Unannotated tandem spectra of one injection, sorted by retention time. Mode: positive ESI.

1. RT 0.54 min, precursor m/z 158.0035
74.9276	8
88.9517	10
97.0079	7
106.9910	62
113.9455	6
114.9702	13
116.9764	25
125.0024	100
128.9503	9
130.9525	7
130.9824	11
131.9716	8
133.9699	8
135.0193	6
135.9425	7
143.9811	11
146.9613	8
158.0045	54

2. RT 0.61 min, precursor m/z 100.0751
82.0643	9
97.0102	15
100.0759	100

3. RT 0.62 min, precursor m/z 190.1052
85.0642	11
102.0923	38
117.9808	6
118.9500	7
121.9592	9
123.0459	6
123.9657	7
143.9915	5
144.1032	100
144.9814	5
145.1054	5
146.9958	8
148.0957	19
149.9559	6
166.9662	6
167.9609	11
180.8661	6
190.1067	58

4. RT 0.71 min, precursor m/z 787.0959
164.1117	3
165.1077	3
228.9101	4
245.9282	3
291.9378	2
351.9533	11
457.9814	3
475.9975	4
476.3471	2
540.0121	9
558.0414	3
604.6625	3
622.0295	100
622.9386	3
623.0310	18
623.8766	2
624.0371	3
700.8745	2

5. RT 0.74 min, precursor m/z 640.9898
118.9997	31
209.1296	29
245.9390	36
266.1058	36
282.8921	31
320.0567	33
411.7704	29
425.1606	36
484.5174	41
489.4203	33
535.6791	28
542.0122	35
580.9603	36
582.3620	48
602.0227	100
623.0750	39
628.7608	39
632.8469	29

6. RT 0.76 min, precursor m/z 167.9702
84.9597	7
86.9539	5
120.0812	31
121.0836	100
121.9534	5
122.0877	7
132.0491	6
144.9604	12
149.9687	7
166.0808	5

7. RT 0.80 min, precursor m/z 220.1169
90.0559	20
98.9695	5
102.0406	6
103.0764	9
118.9401	8
143.9757	8
172.9594	6
182.0003	10
184.0966	8
196.9197	6
200.9821	7
202.1128	19
209.0688	6
215.0668	10
220.1177	100

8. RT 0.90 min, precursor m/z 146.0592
84.0826	6
84.9631	11
86.0583	11
118.9385	6
121.9637	27
122.9565	5
134.0311	13
135.0271	9
135.0491	6
136.9582	7
139.0137	5
146.0593	100

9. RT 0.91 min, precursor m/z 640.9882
355.9571	42
361.3066	39
380.2127	68
396.2455	37
412.3092	53
413.9606	48
422.8358	37
437.7913	40
444.8817	40
460.1425	32
472.8885	39
479.3476	58
482.5547	47
486.9412	35
489.9874	48
508.7546	32
602.0323	100
622.0450	40

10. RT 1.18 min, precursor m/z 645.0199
334.9012	66
354.9937	51
355.1878	46
406.7938	86
418.9090	94
459.0456	54
465.9068	80
565.5193	74
583.2233	46
591.8083	100
598.4323	83
599.7578	91
635.2838	51

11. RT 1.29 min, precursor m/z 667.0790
186.9702	7
212.8774	11
279.2275	11
338.2961	10
400.3445	11
415.9663	7
447.7424	8
465.3010	7
503.5841	11
509.2970	10
534.2042	7
538.8021	8
541.0006	12
558.0151	12
578.2241	10
622.0293	100
623.0144	11
630.9181	10

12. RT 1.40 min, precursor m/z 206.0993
83.8812	10
119.0717	6
132.0803	11
142.0665	5
144.0791	31
145.9264	6
146.0629	8
147.0609	13
159.0829	13
163.9455	7
172.0152	5
188.0717	100
189.0550	8
189.0742	7

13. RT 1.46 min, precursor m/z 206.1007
115.0521	3
117.0639	6
118.0637	12
128.9517	5
138.9645	4
143.0707	8
144.0773	10
146.0592	39
147.0603	6
159.0918	13
170.1662	2
171.1196	4
181.9382	3
182.9899	3
188.0692	100
189.0745	26
199.0961	3

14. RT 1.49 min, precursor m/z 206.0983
115.0571	8
117.0588	10
118.0659	11
130.0619	4
131.0750	4
132.0786	13
135.0413	3
142.0639	7
144.0817	25
145.0779	4
146.0603	59
147.0637	10
156.0644	4
159.0918	37
170.0586	5
181.9535	6
188.0698	100
189.0747	7

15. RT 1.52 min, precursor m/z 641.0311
188.0724	62
274.7927	42
274.9337	58
289.9456	42
290.9319	42
302.9853	50
317.9950	50
355.9530	46
415.9657	52
496.9787	56
517.9691	62
519.9791	40
522.0430	74
540.8057	52
576.4811	56
582.0183	40
602.0291	100
639.0118	66

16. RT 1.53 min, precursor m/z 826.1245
188.0746	21
205.0931	10
228.8508	8
276.8558	7
291.9425	10
392.9723	8
395.9559	8
484.6936	7
490.5163	8
539.9962	12
557.9926	10
588.6284	8
617.9711	9
620.1960	8
622.0223	100
623.0291	12
624.0142	7
676.6909	8

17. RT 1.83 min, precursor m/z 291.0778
84.0922	11
133.0158	16
143.0268	17
154.9803	13
172.0126	13
179.0006	30
203.0316	17
221.0649	12
243.1478	12
245.9790	13
250.8858	12
250.9633	23
254.9255	13
263.8720	14
272.8766	12
274.1140	20
280.0371	12
289.0864	100

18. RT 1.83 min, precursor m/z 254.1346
87.0458	9
89.0589	41
103.0382	44
119.0795	4
121.0489	5
121.0849	18
131.0712	16
133.0848	43
134.0891	7
151.0388	5
163.0889	4
177.0851	5
186.9366	4
191.0897	5
207.1229	31
222.8945	4
235.1158	7
239.1501	100

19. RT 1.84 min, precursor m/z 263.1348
112.0878	4
117.0671	3
136.9316	3
159.0887	3
215.1784	3
225.0652	2
230.9993	5
241.9888	2
259.8096	2
261.0391	4
261.0856	2
261.1299	100
261.1733	4
263.1366	27

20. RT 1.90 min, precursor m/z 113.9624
90.9471	100
108.9577	10
113.9635	86

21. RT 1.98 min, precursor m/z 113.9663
90.9480	100
100.9436	22
108.9596	42
113.9627	84

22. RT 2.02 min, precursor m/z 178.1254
105.0340	5
116.0727	5
119.0483	14
121.0159	4
135.1176	8
135.9256	6
136.0687	8
137.1185	4
138.1550	5
144.0358	5
146.0293	7
150.0146	5
158.9751	4
168.0476	14
178.1246	100

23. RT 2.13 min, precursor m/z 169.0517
100.9699	5
107.9605	5
116.9643	9
116.9848	9
125.9885	6
139.0538	17
140.9502	6
147.0357	21
151.0977	8
153.9681	5
169.0509	100

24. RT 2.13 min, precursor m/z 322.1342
131.0598	2
185.1220	3
198.0741	2
209.0824	5
214.0623	2
233.0681	2
236.0634	2
252.9692	2
261.1264	5
262.1341	4
262.1536	4
263.1125	3
263.1361	3
277.0995	5
285.9995	2
313.0250	3
316.9803	2
320.1395	100

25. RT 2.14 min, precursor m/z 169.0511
98.9567	4
105.9651	4
112.0109	5
113.0349	4
116.9670	8
120.0242	5
125.9636	4
132.9606	4
134.0316	5
139.0519	18
145.9621	3
146.0434	4
147.0390	10
148.0618	14
160.0549	4
160.9890	5
166.9844	4
169.0492	100

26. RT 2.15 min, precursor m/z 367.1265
134.9760	5
135.0564	8
182.9904	8
187.0269	6
189.0444	6
207.0497	18
209.1031	6
233.0736	25
249.0707	7
250.0517	10
251.0787	15
266.0598	7
277.0923	15
321.1203	100
321.9059	7
322.1266	16
327.0170	6
365.1938	8

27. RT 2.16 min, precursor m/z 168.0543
84.9625	6
85.9647	3
89.0548	3
90.9483	3
117.0421	3
125.9877	7
126.0409	11
135.0475	3
139.0528	15
140.9449	2
144.0014	5
145.0136	3
147.0360	4
148.0583	4
149.0176	5
155.0454	5
162.0100	3
168.0541	100

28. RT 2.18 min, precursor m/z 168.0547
84.9660	5
115.9717	4
117.0373	5
120.9795	5
122.8582	5
126.0425	13
133.0240	5
135.0503	6
139.0533	32
140.9508	5
143.0609	6
144.9659	4
146.0404	7
147.0362	6
148.0561	6
151.0284	5
163.0284	9
168.0540	100

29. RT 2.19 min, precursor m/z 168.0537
84.9597	42
105.9616	7
122.0406	6
126.0463	26
128.1062	5
132.9879	7
138.9847	7
139.0549	6
143.9867	10
144.9608	12
147.0358	6
148.0565	18
149.9408	6
151.0928	7
162.0052	6
162.9888	4
163.0324	6
168.0547	100

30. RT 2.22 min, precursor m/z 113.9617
90.9474	69
100.9422	40
108.9576	15
113.9634	100

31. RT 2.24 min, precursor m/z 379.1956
115.9560	8
143.0855	8
156.9512	8
188.0746	8
204.9430	9
210.9160	9
236.9270	9
243.0667	9
247.9238	8
299.1651	8
303.1181	8
318.0034	8
325.0655	13
358.7683	10
360.3016	9
361.1472	18
377.1396	12
379.1966	100

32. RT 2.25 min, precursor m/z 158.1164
82.0643	7
97.0660	23
97.9693	20
106.9897	28
116.9510	5
116.9830	11
118.9417	6
125.0028	20
128.9507	6
130.0583	8
135.9458	8
136.9506	11
158.1190	100

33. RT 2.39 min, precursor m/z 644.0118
191.0841	11
249.9806	8
394.1077	13
439.3836	11
445.0281	8
467.1220	7
488.4163	9
504.9055	8
505.6992	8
536.0143	8
538.9934	8
572.9957	10
600.9902	8
602.0208	18
603.0202	12
605.0577	11
623.1993	9
644.0112	100

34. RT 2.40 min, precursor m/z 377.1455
95.0844	1
151.9816	1
194.9739	1
234.1491	1
244.9213	1
250.9454	1
264.9015	1
295.0989	1
319.1382	16
320.1354	1
321.1281	1
333.0727	1
338.9435	1
349.8434	1
354.0613	1
355.2009	1
375.2260	1
377.1421	100

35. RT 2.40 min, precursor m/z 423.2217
102.8700	7
137.0507	6
143.0347	8
157.9894	6
191.0090	7
247.1016	7
258.7505	7
267.1053	7
277.0385	7
287.0169	6
308.0566	6
332.1785	7
382.9720	6
387.3541	9
396.9462	6
405.1810	12
421.1646	11
423.2215	100

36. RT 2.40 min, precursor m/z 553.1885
136.1010	9
149.0234	9
267.7936	8
283.1103	8
297.7747	11
307.1662	10
393.2101	14
404.9687	8
411.8250	9
434.0078	10
471.1850	9
504.7397	12
517.9918	11
531.1187	9
533.1826	10
534.2001	9
550.3040	12
553.1862	100

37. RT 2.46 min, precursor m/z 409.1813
136.0586	3
164.0765	3
225.9931	3
237.0370	3
244.8723	3
344.3579	4
348.8083	3
353.6750	3
354.8286	4
355.9903	3
356.0898	3
360.9749	4
365.9535	3
383.9839	4
397.2422	3
402.0139	3
407.1914	100
409.1830	69

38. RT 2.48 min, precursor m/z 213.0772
116.9634	5
137.0369	4
138.0344	13
146.0426	8
147.0391	25
148.0538	9
160.0461	16
169.0493	4
176.9878	7
177.9875	6
178.9976	9
182.0611	10
190.9671	4
191.0620	7
203.0060	5
204.0716	6
205.0149	15
213.0775	100

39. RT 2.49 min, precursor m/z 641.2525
89.0594	18
133.0851	21
156.0096	4
177.1112	11
271.0320	15
283.1732	2
371.2277	100
372.2315	18

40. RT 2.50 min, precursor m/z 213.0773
89.0603	6
111.0096	4
126.0479	5
138.0326	12
139.0489	4
147.0385	21
148.0581	5
160.0459	11
161.0658	30
177.0056	4
182.0597	7
183.0793	14
187.0096	7
203.0014	6
204.0728	7
205.0163	12
207.0239	6
213.0782	100

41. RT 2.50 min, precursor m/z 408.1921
349.1838	53
350.1886	6
408.1922	100

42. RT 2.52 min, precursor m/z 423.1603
207.0510	3
251.0822	2
264.0628	2
305.1568	2
363.1609	14
364.1698	10
365.1507	4
421.1683	100
423.1620	66

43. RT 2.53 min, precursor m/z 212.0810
105.0354	6
115.0080	4
115.0514	5
126.0448	6
133.0975	4
135.0348	5
138.0320	9
139.0524	16
145.0180	5
155.0456	4
161.0670	22
174.0731	9
181.0579	8
183.0739	9
195.1336	8
201.0036	4
205.9747	5
212.0805	100

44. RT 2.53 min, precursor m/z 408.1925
349.1823	58
350.1865	6
408.1927	100

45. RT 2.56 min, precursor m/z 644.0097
153.0996	8
179.9547	6
221.1374	7
363.1042	7
373.9710	7
440.9346	6
477.7087	6
482.3123	7
513.5687	8
518.0015	7
536.0129	8
583.2064	6
589.9972	6
602.0101	7
640.9904	9
641.2505	16
641.5070	7
644.0072	100

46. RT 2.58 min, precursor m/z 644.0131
172.9466	6
197.1537	7
325.0447	6
336.9041	6
452.0437	7
481.2662	8
516.9547	7
539.9963	6
553.0307	7
582.0140	11
593.3670	6
598.1253	6
602.0190	13
622.0245	10
641.0037	22
641.2421	57
642.0112	9
644.0062	100

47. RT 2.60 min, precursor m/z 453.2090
187.0609	1
211.0284	1
231.0822	1
238.1038	1
245.9880	1
267.1231	1
276.7303	1
305.1611	1
319.1435	1
334.1583	1
363.1744	1
383.0540	1
395.1015	1
395.9539	1
424.6557	1
451.1493	3
451.2143	35
453.2096	100

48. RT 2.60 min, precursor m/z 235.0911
125.0268	4
138.0308	16
139.0356	4
147.0381	28
160.0462	22
160.9908	4
173.9987	5
176.9828	4
178.9996	6
181.0594	4
182.0532	10
204.0023	4
204.0708	12
205.0150	8
205.0728	6
213.0790	5
231.0313	4
235.0893	100

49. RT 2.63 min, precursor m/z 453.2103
393.2090	10
394.2121	3
451.2150	100
453.2127	14

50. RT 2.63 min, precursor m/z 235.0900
89.0594	6
116.9655	7
139.0515	8
147.0368	12
148.0556	17
159.0486	11
160.0454	13
160.9874	7
161.0638	7
163.0628	5
178.9998	15
182.0592	22
183.0778	11
204.0717	16
205.0140	17
205.0874	6
212.0797	6
235.0927	100

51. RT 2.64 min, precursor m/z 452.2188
393.2098	54
394.2139	8
452.2193	100

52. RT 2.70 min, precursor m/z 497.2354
184.0050	1
217.1086	1
222.0567	1
222.2551	1
240.0064	1
250.0069	1
251.0749	1
274.7227	1
276.9985	1
285.1030	1
293.0748	1
297.0500	1
439.1315	1
447.5429	1
494.2317	1
495.2378	28
495.3992	1
497.2348	100

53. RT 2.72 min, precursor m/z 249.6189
89.0602	6
100.9893	5
113.8603	5
139.0522	13
145.0182	13
149.0316	6
161.0665	10
163.0273	17
174.0724	7
174.1013	5
181.0334	6
183.0791	24
189.0429	19
190.0468	5
205.0904	40
207.0535	38
227.1037	100
233.0724	25

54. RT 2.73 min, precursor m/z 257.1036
89.0602	16
134.9748	9
138.0325	17
147.0376	58
148.0357	11
160.0470	7
161.0632	7
176.9859	8
178.9999	13
182.0575	19
203.0712	8
204.0732	26
205.0165	23
207.0543	12
223.0226	14
235.0925	18
249.0422	24
257.1028	100

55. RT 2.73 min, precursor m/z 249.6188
124.9898	7
138.0128	7
149.0591	9
161.0652	31
163.0231	10
164.0298	6
170.8986	9
181.0366	13
182.0422	9
183.0787	36
187.0282	11
189.0459	13
205.0912	33
207.0526	19
218.1011	8
227.1044	100
228.1022	7
233.0681	35

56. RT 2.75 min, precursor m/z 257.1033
86.0345	14
104.9809	12
132.0269	13
139.0509	27
147.0392	50
148.0574	24
181.0629	22
182.0573	26
189.0422	14
203.0754	25
205.0151	21
205.0912	28
207.0496	21
225.0891	13
235.0860	16
238.0390	14
251.0828	14
257.1047	100

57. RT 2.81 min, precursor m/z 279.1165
125.0255	11
138.0303	13
146.0413	6
147.0379	72
160.0458	38
160.9893	6
177.0069	5
178.9990	11
182.0567	18
203.0170	5
204.0708	34
205.0170	29
226.0818	6
231.0352	6
235.0904	15
248.0968	8
249.0417	29
279.1178	100

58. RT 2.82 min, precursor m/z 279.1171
89.0587	33
103.0411	12
138.0337	25
146.0384	14
147.0372	59
160.0454	55
160.9909	29
167.0495	11
176.9860	11
179.0007	26
182.0587	76
183.0671	12
204.0735	61
205.0133	48
235.0912	36
249.0412	21
257.0979	11
279.1157	100

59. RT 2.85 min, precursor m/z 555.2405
343.8805	2
437.2299	4
495.2401	13
496.2416	3
497.2404	2
553.1356	3
553.2477	100
553.3101	3
553.3777	3
555.2396	28

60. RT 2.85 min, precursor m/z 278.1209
134.0932	10
137.0307	10
139.0464	9
145.1031	10
146.0397	22
159.0510	14
161.0651	17
168.0529	12
177.0426	15
204.0695	14
205.0228	11
209.0575	10
213.9153	13
219.0807	10
227.1003	16
249.1233	15
256.1025	10
278.1223	100

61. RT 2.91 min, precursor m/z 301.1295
89.0585	22
133.0482	15
138.0324	31
147.0388	67
160.0488	36
168.0538	17
179.0000	15
181.0575	16
182.0572	29
204.0749	21
205.0655	19
205.0889	15
226.0810	16
249.1178	23
251.0809	15
257.1033	16
291.0707	16
301.1294	100

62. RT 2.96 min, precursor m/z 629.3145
160.0455	1
174.0436	1
201.0073	1
215.8672	1
231.1133	1
277.0938	1
315.1554	1
315.6623	1
323.1399	1
323.1670	1
475.0639	1
495.2299	1
551.3567	1
566.9644	1
583.3765	1
619.4068	1
627.3186	18
629.3152	100

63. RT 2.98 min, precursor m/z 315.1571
89.0594	5
144.0757	3
145.0161	2
161.0661	3
163.0288	2
166.0911	3
177.1140	3
196.0907	3
205.0914	3
207.0556	5
218.1000	2
240.1137	2
249.1178	3
251.0836	10
271.1290	4
277.0976	7
293.1445	7
315.1567	100

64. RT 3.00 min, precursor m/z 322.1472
103.0413	15
131.0835	11
138.0320	20
147.0397	17
159.0439	10
160.0445	39
164.0672	13
182.0565	34
182.0762	17
183.0766	16
205.0118	14
227.1088	21
235.0895	14
247.0992	11
259.0672	12
265.0652	11
271.1245	10
322.1455	100

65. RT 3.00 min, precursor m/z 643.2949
136.0801	5
157.0969	4
167.1032	4
199.0368	5
273.0987	4
287.9951	7
290.9019	5
355.1334	4
420.9557	4
499.0904	5
577.9899	5
583.3110	12
617.7551	5
624.8914	5
640.3930	6
641.0071	11
641.3010	100
643.2923	58

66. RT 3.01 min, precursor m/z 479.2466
87.0456	6
89.0581	11
112.0394	6
159.1201	4
187.0769	4
209.0988	8
318.2818	4
337.1722	4
353.1335	4
391.1709	6
417.4379	4
421.2455	5
428.3053	4
459.2830	5
459.9983	5
473.2057	4
476.1980	4
479.2491	100

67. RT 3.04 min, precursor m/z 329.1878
89.0602	100
90.0617	8
131.0675	10
133.0859	58
134.0886	4
139.0293	5
144.0773	50
166.0896	51
175.0961	5
177.1110	28
178.1148	8
188.1016	24
210.1149	9
217.0990	4
221.1374	23
232.1272	5
265.1690	5
283.1758	6

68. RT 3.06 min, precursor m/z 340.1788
89.0603	4
103.0391	1
120.0508	3
131.0868	1
136.0085	1
166.0943	1
183.0859	1
199.1255	2
207.0584	1
211.1389	1
228.1068	1
230.2218	2
232.1254	1
241.1522	1
300.8317	2
329.6873	1
338.6727	2
340.1792	100

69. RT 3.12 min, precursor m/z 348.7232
80.0544	12
87.0471	8
89.0602	100
124.0803	20
131.0723	6
133.0869	59
134.0872	6
144.0764	19
155.0970	17
166.0905	27
168.1090	6
177.1124	38
184.0754	5
199.1247	8
210.1125	5
221.1381	15
318.1973	6
340.2208	6

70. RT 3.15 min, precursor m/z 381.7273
87.0431	8
89.0597	100
133.0850	44
134.0899	6
144.0773	23
166.0906	37
177.1128	29
188.1042	29
210.1148	13
221.1385	7
232.1293	13
240.1118	5
251.0801	6
254.1439	9
359.1852	8
362.2210	6
373.2146	35
374.2209	6

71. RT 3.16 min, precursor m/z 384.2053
87.0411	1
89.0600	11
133.0872	4
144.0770	7
156.9751	1
166.0905	4
177.1112	4
188.0997	4
232.1309	3
241.1269	1
351.2146	1
353.1422	1
373.2121	3
373.7178	4
381.6970	2
382.1704	1
382.2007	3
384.2045	100

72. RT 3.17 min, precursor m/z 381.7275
89.0598	84
107.0713	12
124.0807	9
131.0715	8
133.0863	100
144.0788	41
166.0895	60
177.1123	54
188.1052	34
210.1148	31
217.1033	8
221.1365	10
232.1315	34
254.1401	9
283.1720	8
315.1573	8
373.2141	37
373.7182	21

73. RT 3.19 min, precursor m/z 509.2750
177.1046	2
223.1120	2
271.0419	3
301.1361	2
303.3678	2
313.1804	3
318.6573	2
321.0796	3
345.2168	2
375.1718	5
393.1911	4
439.2406	2
450.7774	2
462.0407	2
480.3312	3
506.2562	2
507.2476	2
509.2773	100

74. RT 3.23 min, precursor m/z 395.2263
87.0459	12
89.0598	100
111.0720	5
133.0844	46
144.0782	43
166.0899	27
175.0914	7
177.1135	38
188.1021	28
210.1156	11
217.1421	5
221.1430	8
232.0315	5
265.1628	5
283.1766	6
309.1566	5
384.2389	8
393.2139	7

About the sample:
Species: Homo sapiens
Instrument: maXis
Study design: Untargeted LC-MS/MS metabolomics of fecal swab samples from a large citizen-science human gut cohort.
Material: feces
Extract: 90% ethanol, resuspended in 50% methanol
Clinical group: unhealthy (not otherwise specified)
Dataset: AmericanGut3K dataset
